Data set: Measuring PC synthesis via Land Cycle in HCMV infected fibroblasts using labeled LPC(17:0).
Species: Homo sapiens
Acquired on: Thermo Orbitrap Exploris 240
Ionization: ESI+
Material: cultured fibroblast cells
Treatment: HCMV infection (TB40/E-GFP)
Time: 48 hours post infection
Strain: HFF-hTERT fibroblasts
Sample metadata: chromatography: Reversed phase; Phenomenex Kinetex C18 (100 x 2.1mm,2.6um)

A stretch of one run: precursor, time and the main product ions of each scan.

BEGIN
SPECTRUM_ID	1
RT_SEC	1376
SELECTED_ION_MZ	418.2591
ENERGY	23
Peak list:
  [77.088, 87]
  [141.844, 100]
  [198.237, 80]
  [200.122, 99]
  [274.002, 87]
END

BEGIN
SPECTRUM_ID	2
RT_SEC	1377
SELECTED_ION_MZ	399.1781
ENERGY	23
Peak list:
  [68.984, 2]
  [83.018, 2]
  [95.979, 2]
  [112.140, 2]
  [150.055, 2]
  [170.117, 2]
  [198.153, 2]
  [239.873, 2]
  [399.178, 100]
END

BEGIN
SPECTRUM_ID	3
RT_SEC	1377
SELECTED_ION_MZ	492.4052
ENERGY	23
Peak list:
  [54.082, 86]
  [123.868, 83]
  [168.881, 78]
  [227.214, 83]
  [320.888, 79]
  [354.164, 89]
  [356.990, 81]
  [372.801, 100]
  [383.047, 98]
  [422.867, 94]
END

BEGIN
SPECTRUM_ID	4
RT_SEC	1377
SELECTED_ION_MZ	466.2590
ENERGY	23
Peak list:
  [56.063, 85]
  [94.023, 75]
  [164.199, 90]
  [246.203, 93]
  [280.964, 82]
  [301.811, 100]
  [407.351, 89]
END

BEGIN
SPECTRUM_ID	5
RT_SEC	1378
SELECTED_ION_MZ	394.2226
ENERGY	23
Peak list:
  [202.066, 100]
  [312.350, 70]
  [312.963, 66]
  [318.791, 94]
  [363.790, 56]
  [386.067, 56]
END

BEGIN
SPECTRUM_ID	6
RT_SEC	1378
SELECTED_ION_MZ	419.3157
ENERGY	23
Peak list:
  [76.105, 100]
  [79.959, 90]
  [82.989, 80]
  [88.978, 79]
  [319.795, 85]
END

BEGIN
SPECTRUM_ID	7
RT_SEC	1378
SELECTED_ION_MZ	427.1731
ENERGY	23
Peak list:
  [98.975, 19]
  [101.909, 18]
  [167.879, 17]
  [202.089, 34]
  [209.848, 19]
  [368.098, 21]
  [427.172, 100]
END

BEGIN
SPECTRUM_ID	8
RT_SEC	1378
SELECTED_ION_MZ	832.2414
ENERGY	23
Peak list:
  [108.871, 7]
  [191.994, 7]
  [221.085, 13]
  [230.248, 7]
  [239.095, 21]
  [281.051, 12]
  [299.062, 32]
  [355.070, 100]
  [359.029, 14]
  [398.444, 7]
  [415.037, 12]
  [429.089, 13]
  [497.932, 7]
  [503.110, 10]
END

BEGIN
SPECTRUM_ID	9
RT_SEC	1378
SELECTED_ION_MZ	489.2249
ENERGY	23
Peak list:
  [66.013, 6]
  [130.899, 6]
  [196.880, 6]
  [377.984, 6]
  [405.307, 8]
  [418.997, 8]
  [489.225, 100]
END

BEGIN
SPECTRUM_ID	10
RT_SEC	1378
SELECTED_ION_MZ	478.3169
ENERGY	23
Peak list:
  [72.917, 90]
  [91.944, 81]
  [133.000, 90]
  [174.811, 84]
  [182.157, 90]
  [214.101, 85]
  [285.175, 97]
  [398.335, 100]
END

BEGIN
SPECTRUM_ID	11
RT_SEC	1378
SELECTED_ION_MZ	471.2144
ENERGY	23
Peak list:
  [75.062, 18]
  [126.828, 19]
  [202.089, 38]
  [387.954, 17]
  [439.128, 18]
  [471.212, 100]
END

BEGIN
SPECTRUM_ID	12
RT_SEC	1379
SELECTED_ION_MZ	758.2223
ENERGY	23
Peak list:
  [149.045, 8]
  [167.056, 8]
  [202.089, 6]
  [221.085, 13]
  [239.095, 17]
  [281.051, 31]
  [295.104, 7]
  [299.062, 100]
  [341.019, 10]
  [355.070, 38]
  [359.028, 33]
  [415.036, 38]
  [429.089, 54]
  [503.107, 56]
END

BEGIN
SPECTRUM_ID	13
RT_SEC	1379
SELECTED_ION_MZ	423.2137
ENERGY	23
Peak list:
  [72.096, 6]
  [91.010, 7]
  [160.115, 8]
  [254.114, 7]
  [301.840, 7]
  [423.214, 100]
END

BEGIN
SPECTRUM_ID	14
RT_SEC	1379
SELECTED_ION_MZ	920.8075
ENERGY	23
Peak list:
  [225.890, 63]
  [325.113, 100]
  [348.778, 66]
  [390.726, 64]
  [405.802, 62]
  [432.477, 74]
  [543.026, 71]
  [599.471, 67]
  [675.624, 73]
END

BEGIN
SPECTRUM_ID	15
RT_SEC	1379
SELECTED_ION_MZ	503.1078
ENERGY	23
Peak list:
  [149.045, 24]
  [167.055, 26]
  [203.085, 89]
  [215.043, 19]
  [281.052, 22]
  [299.042, 20]
  [299.061, 100]
  [320.895, 19]
  [415.037, 56]
END

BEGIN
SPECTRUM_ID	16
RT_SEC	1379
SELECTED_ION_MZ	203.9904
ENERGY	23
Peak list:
  [88.978, 17]
  [106.986, 17]
  [203.991, 100]
END

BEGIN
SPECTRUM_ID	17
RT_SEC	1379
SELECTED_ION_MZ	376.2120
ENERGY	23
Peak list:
  [83.046, 96]
  [151.843, 100]
  [212.185, 93]
  [232.900, 95]
END

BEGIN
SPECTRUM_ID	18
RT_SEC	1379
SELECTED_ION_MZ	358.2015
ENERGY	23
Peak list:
  [84.032, 70]
  [170.201, 77]
  [320.220, 100]
END

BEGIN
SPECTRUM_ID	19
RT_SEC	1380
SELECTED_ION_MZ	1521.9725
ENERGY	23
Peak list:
  [241.564, 13]
  [1264.397, 17]
  [1434.099, 16]
  [1521.969, 100]
END

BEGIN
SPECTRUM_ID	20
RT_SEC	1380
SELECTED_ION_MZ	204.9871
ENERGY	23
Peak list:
  [47.946, 13]
  [70.054, 12]
  [88.978, 17]
  [184.106, 11]
  [204.987, 100]
END

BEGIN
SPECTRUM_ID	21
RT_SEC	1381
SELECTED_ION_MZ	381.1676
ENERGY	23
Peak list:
  [96.906, 4]
  [103.911, 4]
  [130.006, 4]
  [234.960, 5]
  [251.233, 5]
  [344.178, 5]
  [381.167, 100]
END

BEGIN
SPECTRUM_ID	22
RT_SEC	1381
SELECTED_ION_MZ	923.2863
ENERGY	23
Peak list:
  [235.806, 6]
  [356.092, 6]
  [510.542, 7]
  [519.053, 6]
  [648.695, 7]
  [812.753, 7]
  [872.568, 6]
  [923.285, 100]
END

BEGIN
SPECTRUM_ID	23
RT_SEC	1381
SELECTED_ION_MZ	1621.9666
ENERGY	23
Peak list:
  [170.175, 17]
  [240.194, 20]
  [253.928, 21]
  [315.034, 18]
  [487.875, 19]
  [601.565, 19]
  [899.222, 18]
  [1050.708, 22]
  [1621.969, 100]
END

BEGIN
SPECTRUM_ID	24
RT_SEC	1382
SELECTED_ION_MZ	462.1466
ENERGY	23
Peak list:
  [58.898, 91]
  [73.065, 85]
  [77.907, 84]
  [96.952, 66]
  [139.992, 87]
  [177.230, 84]
  [329.665, 100]
  [446.811, 85]
END

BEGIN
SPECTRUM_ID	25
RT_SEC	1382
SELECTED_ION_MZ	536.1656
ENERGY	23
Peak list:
  [64.896, 16]
  [117.155, 15]
  [189.184, 16]
  [281.051, 20]
  [299.062, 100]
  [326.743, 15]
  [333.173, 16]
  [375.323, 16]
  [415.036, 37]
  [503.108, 32]
END

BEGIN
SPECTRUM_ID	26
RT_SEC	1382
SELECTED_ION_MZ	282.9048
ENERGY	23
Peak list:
  [65.078, 98]
  [209.007, 100]
  [267.779, 98]
  [277.882, 92]
END

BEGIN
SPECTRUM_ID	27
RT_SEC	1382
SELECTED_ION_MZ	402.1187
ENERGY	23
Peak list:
  [55.766, 76]
  [58.341, 79]
  [64.344, 96]
  [65.458, 77]
  [88.452, 84]
  [92.849, 87]
  [95.288, 85]
  [119.363, 73]
  [156.337, 100]
  [367.601, 92]
  [376.739, 78]
END

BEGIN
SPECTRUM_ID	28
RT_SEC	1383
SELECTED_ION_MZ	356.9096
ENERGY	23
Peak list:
  [108.002, 52]
  [135.040, 58]
  [287.008, 100]
END

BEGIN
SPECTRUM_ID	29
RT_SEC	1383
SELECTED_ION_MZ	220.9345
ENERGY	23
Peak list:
  [54.057, 23]
  [88.978, 39]
  [90.977, 100]
  [120.130, 23]
  [147.862, 25]
  [202.089, 52]
END

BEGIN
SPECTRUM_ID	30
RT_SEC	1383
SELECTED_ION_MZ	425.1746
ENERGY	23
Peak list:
  [54.013, 30]
  [130.004, 23]
  [221.941, 26]
  [288.765, 28]
  [356.851, 26]
  [425.175, 100]
END

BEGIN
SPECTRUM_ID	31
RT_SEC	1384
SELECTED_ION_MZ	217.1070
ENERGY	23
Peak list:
  [73.082, 15]
  [73.936, 17]
  [98.122, 18]
  [137.010, 14]
  [155.070, 22]
  [217.106, 100]
END

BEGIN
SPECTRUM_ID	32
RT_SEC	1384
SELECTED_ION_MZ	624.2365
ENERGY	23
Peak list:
  [135.912, 50]
  [239.095, 72]
  [239.943, 44]
  [295.103, 67]
  [369.124, 100]
  [396.484, 48]
END

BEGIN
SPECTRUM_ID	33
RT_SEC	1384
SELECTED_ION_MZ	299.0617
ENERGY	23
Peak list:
  [68.058, 41]
  [74.894, 45]
  [225.127, 69]
  [281.009, 42]
  [299.062, 100]
END

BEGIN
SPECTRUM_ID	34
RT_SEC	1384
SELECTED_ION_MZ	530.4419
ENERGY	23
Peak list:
  [61.938, 58]
  [101.867, 58]
  [202.089, 100]
  [207.261, 53]
  [275.243, 58]
  [295.263, 64]
END

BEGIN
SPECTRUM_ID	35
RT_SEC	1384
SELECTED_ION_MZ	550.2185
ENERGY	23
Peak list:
  [87.917, 80]
  [208.054, 89]
  [248.169, 100]
  [405.698, 80]
  [485.409, 84]
  [519.162, 93]
  [542.629, 81]
END

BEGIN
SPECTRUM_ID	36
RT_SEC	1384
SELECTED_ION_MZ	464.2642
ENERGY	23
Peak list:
  [150.997, 100]
  [163.929, 89]
  [243.282, 96]
  [304.011, 94]
  [339.069, 87]
  [346.967, 98]
END

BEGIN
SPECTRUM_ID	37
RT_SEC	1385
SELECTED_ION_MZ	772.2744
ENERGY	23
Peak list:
  [88.978, 60]
  [141.127, 52]
  [202.066, 100]
  [239.096, 83]
  [268.035, 61]
  [295.104, 90]
  [369.123, 60]
  [489.359, 57]
  [495.850, 51]
  [548.543, 68]
END

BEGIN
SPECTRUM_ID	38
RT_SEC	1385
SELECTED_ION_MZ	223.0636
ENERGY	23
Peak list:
  [66.887, 11]
  [178.011, 12]
  [202.066, 17]
  [223.063, 100]
END

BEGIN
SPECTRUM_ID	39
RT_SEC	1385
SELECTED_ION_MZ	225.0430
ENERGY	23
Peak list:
  [68.020, 37]
  [70.010, 31]
  [81.928, 32]
  [85.896, 34]
  [104.921, 30]
  [202.089, 66]
  [212.896, 34]
  [225.043, 100]
END

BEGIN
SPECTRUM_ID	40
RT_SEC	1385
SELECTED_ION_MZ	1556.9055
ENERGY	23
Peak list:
  [321.852, 100]
  [1301.297, 93]
END

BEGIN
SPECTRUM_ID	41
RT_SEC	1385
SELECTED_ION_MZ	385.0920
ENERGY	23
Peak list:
  [313.833, 13]
  [357.330, 12]
  [370.316, 14]
  [385.092, 100]
END

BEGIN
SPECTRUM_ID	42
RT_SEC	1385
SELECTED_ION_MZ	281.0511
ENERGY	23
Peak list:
  [51.967, 81]
  [56.053, 80]
  [73.107, 65]
  [154.186, 75]
  [158.020, 72]
  [186.994, 72]
  [215.244, 69]
  [281.050, 100]
END

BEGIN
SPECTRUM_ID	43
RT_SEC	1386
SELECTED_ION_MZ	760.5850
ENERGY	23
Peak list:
  [184.073, 95]
  [281.051, 54]
  [299.062, 100]
  [300.062, 46]
  [301.059, 63]
  [355.070, 30]
  [357.069, 35]
  [359.030, 30]
  [416.038, 23]
  [417.034, 37]
  [430.090, 28]
  [431.087, 60]
  [504.109, 31]
  [505.105, 76]
END

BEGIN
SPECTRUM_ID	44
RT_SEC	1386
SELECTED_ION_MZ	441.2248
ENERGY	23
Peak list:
  [139.118, 4]
  [177.795, 4]
  [238.921, 4]
  [317.135, 4]
  [433.388, 4]
  [435.902, 5]
  [441.224, 100]
END

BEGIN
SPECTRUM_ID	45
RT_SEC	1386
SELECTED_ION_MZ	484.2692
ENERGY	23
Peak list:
  [78.103, 31]
  [129.982, 37]
  [170.888, 37]
  [198.111, 34]
  [276.864, 36]
  [311.965, 34]
  [326.654, 35]
  [484.276, 100]
END

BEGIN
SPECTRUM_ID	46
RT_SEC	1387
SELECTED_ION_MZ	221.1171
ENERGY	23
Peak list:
  [90.976, 32]
  [144.009, 6]
  [202.089, 14]
  [221.117, 100]
END

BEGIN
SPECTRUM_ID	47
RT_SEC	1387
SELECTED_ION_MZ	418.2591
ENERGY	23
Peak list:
  [51.037, 80]
  [95.987, 79]
  [158.837, 82]
  [204.949, 100]
  [209.187, 87]
  [239.303, 84]
  [312.759, 98]
  [334.231, 84]
END

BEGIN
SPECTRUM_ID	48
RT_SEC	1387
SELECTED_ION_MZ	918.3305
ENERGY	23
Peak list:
  [168.178, 58]
  [174.149, 57]
  [202.089, 100]
  [206.777, 64]
  [233.815, 61]
  [325.113, 94]
  [476.794, 63]
  [576.354, 61]
  [646.929, 66]
  [768.283, 70]
  [908.962, 72]
END

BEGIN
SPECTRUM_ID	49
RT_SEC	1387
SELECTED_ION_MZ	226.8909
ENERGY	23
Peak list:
  [57.031, 50]
  [110.096, 46]
  [160.000, 48]
  [202.089, 100]
  [215.807, 48]
  [226.891, 89]
END

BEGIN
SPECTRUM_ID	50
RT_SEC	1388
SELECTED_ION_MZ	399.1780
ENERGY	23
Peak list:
  [51.824, 2]
  [54.161, 2]
  [63.800, 2]
  [72.033, 2]
  [82.176, 2]
  [160.157, 3]
  [291.397, 2]
  [399.178, 100]
END

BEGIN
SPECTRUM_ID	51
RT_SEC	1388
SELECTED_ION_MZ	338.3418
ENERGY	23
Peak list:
  [60.959, 22]
  [123.921, 24]
  [261.920, 25]
  [338.341, 100]
END

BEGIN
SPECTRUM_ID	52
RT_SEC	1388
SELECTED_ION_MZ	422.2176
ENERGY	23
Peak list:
  [55.926, 93]
  [68.087, 88]
  [81.935, 93]
  [94.916, 93]
  [95.089, 98]
  [105.099, 92]
  [175.829, 90]
  [231.865, 85]
  [314.056, 91]
  [346.774, 100]
  [386.318, 87]
END

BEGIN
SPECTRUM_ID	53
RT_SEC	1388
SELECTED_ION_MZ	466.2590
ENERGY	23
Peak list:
  [59.913, 84]
  [131.920, 100]
  [186.952, 96]
  [261.848, 89]
  [373.134, 99]
END

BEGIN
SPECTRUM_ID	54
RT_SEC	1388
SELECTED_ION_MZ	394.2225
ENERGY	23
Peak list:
  [159.032, 87]
  [164.919, 89]
  [224.177, 87]
  [316.767, 100]
END

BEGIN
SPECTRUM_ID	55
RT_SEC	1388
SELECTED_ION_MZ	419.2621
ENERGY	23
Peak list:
  [59.914, 55]
  [76.102, 61]
  [214.930, 56]
  [232.923, 65]
  [247.289, 59]
  [350.892, 100]
END

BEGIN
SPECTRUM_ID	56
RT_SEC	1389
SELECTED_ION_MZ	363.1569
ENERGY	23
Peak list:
  [233.055, 27]
  [294.878, 15]
  [328.745, 12]
  [363.157, 100]
END

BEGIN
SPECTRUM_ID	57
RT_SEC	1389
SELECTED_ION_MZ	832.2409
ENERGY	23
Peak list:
  [152.052, 7]
  [221.084, 15]
  [239.095, 13]
  [247.271, 7]
  [281.052, 10]
  [299.062, 27]
  [355.070, 100]
  [359.030, 11]
  [415.038, 14]
  [425.003, 7]
  [429.089, 19]
  [464.213, 7]
  [503.107, 9]
  [799.865, 7]
END

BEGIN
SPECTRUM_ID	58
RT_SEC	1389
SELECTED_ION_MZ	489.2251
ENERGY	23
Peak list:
  [58.058, 5]
  [87.086, 5]
  [271.909, 5]
  [303.773, 5]
  [317.044, 5]
  [371.427, 6]
  [408.215, 6]
  [489.225, 100]
END

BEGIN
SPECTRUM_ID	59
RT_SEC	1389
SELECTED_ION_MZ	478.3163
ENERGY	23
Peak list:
  [52.030, 96]
  [107.097, 97]
  [154.142, 92]
  [161.152, 99]
  [273.727, 100]
  [321.855, 87]
END

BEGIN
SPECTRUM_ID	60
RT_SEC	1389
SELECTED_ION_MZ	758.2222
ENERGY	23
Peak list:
  [149.045, 7]
  [167.056, 13]
  [221.085, 14]
  [225.043, 10]
  [239.095, 15]
  [281.051, 33]
  [295.104, 7]
  [299.062, 100]
  [341.018, 9]
  [355.070, 45]
  [359.029, 35]
  [415.037, 39]
  [429.089, 60]
  [503.107, 59]
END
